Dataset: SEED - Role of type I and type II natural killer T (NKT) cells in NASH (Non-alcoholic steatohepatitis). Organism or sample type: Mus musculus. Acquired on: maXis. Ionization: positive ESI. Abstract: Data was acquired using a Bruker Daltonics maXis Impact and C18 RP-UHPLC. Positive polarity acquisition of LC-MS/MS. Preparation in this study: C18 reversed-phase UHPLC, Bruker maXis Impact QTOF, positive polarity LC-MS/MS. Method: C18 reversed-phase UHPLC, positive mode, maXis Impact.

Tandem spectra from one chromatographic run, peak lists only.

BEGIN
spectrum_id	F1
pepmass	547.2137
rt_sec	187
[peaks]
144.0806: I = 3
146.0610: I = 10
159.0925: I = 5
188.0707: I = 100
189.0745: I = 13
205.0972: I = 27
206.1012: I = 3
END

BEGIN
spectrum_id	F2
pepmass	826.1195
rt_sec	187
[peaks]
188.0709: I = 31
189.0742: I = 4
205.0975: I = 17
206.0995: I = 2
622.0293: I = 100
623.0333: I = 15
624.0350: I = 2
END

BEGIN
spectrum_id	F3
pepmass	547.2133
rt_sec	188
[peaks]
144.0811: I = 2
146.0607: I = 11
159.0936: I = 3
188.0708: I = 100
189.0739: I = 9
205.0979: I = 26
206.0965: I = 2
END

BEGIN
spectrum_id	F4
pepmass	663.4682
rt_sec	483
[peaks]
283.2610: I = 6
661.3774: I = 5
663.4679: I = 100
END

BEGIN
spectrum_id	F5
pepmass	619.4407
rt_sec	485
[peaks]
331.9521: I = 10
393.9703: I = 19
413.9759: I = 11
415.9717: I = 11
455.9870: I = 18
475.9945: I = 16
477.9902: I = 36
540.0068: I = 100
558.0148: I = 31
619.4399: I = 16
END

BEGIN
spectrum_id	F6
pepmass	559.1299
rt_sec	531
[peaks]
223.0646: I = 11
225.0602: I = 14
226.0500: I = 6
285.0146: I = 6
299.0642: I = 7
300.0610: I = 7
301.0606: I = 9
357.0684: I = 13
365.1079: I = 7
559.1316: I = 100
END

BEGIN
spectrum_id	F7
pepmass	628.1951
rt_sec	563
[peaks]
223.0633: I = 63
225.0439: I = 22
281.0520: I = 16
285.0092: I = 37
299.0623: I = 47
355.0695: I = 100
356.0704: I = 36
357.0672: I = 19
359.0279: I = 23
371.0999: I = 23
END

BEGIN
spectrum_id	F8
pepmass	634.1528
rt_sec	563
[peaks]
223.0618: I = 26
225.0607: I = 20
287.0089: I = 15
299.0664: I = 16
301.0584: I = 13
355.0714: I = 16
356.0701: I = 32
357.0693: I = 51
358.0679: I = 36
634.1490: I = 100
END

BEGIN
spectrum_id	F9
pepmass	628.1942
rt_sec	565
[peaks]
223.0632: I = 54
225.0439: I = 24
281.0522: I = 16
285.0089: I = 37
299.0616: I = 48
355.0700: I = 100
356.0710: I = 30
357.0680: I = 20
359.0287: I = 24
371.1010: I = 23
END

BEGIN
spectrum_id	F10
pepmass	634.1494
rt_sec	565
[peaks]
223.0647: I = 36
225.0617: I = 42
299.0639: I = 30
300.0638: I = 24
301.0547: I = 24
355.0687: I = 29
356.0712: I = 51
357.0653: I = 39
358.0666: I = 41
634.1501: I = 100
END

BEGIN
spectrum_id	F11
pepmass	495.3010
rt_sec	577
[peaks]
184.8892: I = 3
495.2994: I = 100
END

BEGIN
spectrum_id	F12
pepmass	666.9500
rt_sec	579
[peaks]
87.0449: I = 100
117.0897: I = 18
175.1339: I = 16
203.1274: I = 17
365.1007: I = 18
646.4351: I = 16
646.9255: I = 16
END

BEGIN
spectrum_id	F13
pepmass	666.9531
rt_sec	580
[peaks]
87.0452: I = 100
365.1074: I = 25
663.4559: I = 16
END

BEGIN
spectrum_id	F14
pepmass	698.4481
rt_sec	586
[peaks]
87.0452: I = 20
145.0904: I = 6
203.1298: I = 7
365.1059: I = 34
698.4506: I = 100
END

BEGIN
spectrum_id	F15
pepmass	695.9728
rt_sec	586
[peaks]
87.0439: I = 100
184.8884: I = 24
203.0515: I = 22
203.1264: I = 22
226.9473: I = 28
284.8108: I = 23
365.1035: I = 63
END

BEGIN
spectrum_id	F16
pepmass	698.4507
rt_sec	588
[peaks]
87.0454: I = 16
203.0530: I = 4
203.1303: I = 4
365.1043: I = 16
675.4445: I = 7
698.4512: I = 100
END

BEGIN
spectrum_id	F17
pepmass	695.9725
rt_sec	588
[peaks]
87.0446: I = 100
117.0898: I = 22
203.1281: I = 31
365.1049: I = 54
417.2437: I = 25
675.4457: I = 25
675.9536: I = 28
676.4534: I = 21
END

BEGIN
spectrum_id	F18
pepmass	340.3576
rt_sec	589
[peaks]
88.0755: I = 13
340.3567: I = 100
END

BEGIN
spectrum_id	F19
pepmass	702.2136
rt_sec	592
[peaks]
223.0636: I = 35
285.0093: I = 23
299.0632: I = 39
355.0700: I = 100
356.0686: I = 42
359.0306: I = 39
365.1046: I = 30
371.1014: I = 19
429.0861: I = 21
698.9567: I = 45
END

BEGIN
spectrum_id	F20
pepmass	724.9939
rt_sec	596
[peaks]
87.0446: I = 100
117.0894: I = 15
204.1350: I = 17
365.1055: I = 53
704.4745: I = 16
721.4731: I = 23
END

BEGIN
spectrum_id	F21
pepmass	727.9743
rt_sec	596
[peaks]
87.0447: I = 23
200.1204: I = 4
203.1297: I = 5
365.1048: I = 21
417.2461: I = 5
704.9752: I = 4
725.1532: I = 4
727.9776: I = 100
END

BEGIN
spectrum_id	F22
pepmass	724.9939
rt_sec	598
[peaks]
87.0456: I = 100
175.1295: I = 23
203.1260: I = 65
365.1020: I = 43
533.3245: I = 19
705.4811: I = 25
END

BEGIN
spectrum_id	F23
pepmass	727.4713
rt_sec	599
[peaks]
87.0450: I = 18
365.1016: I = 12
704.4804: I = 4
725.4887: I = 5
727.4725: I = 100
END

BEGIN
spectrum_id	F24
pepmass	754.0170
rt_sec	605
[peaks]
87.0443: I = 100
117.0921: I = 20
145.0844: I = 19
175.1362: I = 14
203.1291: I = 27
233.1738: I = 18
261.1662: I = 26
341.1962: I = 14
365.1046: I = 48
END

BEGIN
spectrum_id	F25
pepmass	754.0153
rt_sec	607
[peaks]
80.9475: I = 14
87.0443: I = 100
200.1249: I = 15
203.1273: I = 37
365.1073: I = 55
733.4886: I = 12
END

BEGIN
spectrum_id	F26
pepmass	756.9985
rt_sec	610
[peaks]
87.0450: I = 26
200.1232: I = 7
203.1297: I = 7
229.1436: I = 6
261.1698: I = 7
365.1015: I = 15
476.2873: I = 4
756.9980: I = 100
END

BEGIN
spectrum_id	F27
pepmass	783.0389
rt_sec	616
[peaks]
87.0453: I = 100
175.1378: I = 13
200.1232: I = 24
203.1275: I = 57
229.1461: I = 13
365.1076: I = 44
END

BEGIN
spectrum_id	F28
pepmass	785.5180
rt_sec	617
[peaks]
81.0330: I = 3
87.0448: I = 22
200.1229: I = 3
203.1302: I = 4
261.1709: I = 3
365.1045: I = 7
475.2888: I = 4
783.1991: I = 3
783.5475: I = 3
785.5141: I = 100
END

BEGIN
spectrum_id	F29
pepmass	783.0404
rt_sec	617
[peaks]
87.0445: I = 100
175.1356: I = 17
203.1270: I = 65
233.1787: I = 21
261.1683: I = 17
365.1082: I = 72
762.5184: I = 19
END

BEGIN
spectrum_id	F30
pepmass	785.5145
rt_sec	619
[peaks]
87.0444: I = 11
203.1258: I = 10
308.8983: I = 4
365.1036: I = 16
782.1837: I = 12
783.1860: I = 14
783.5300: I = 4
785.5163: I = 100
END
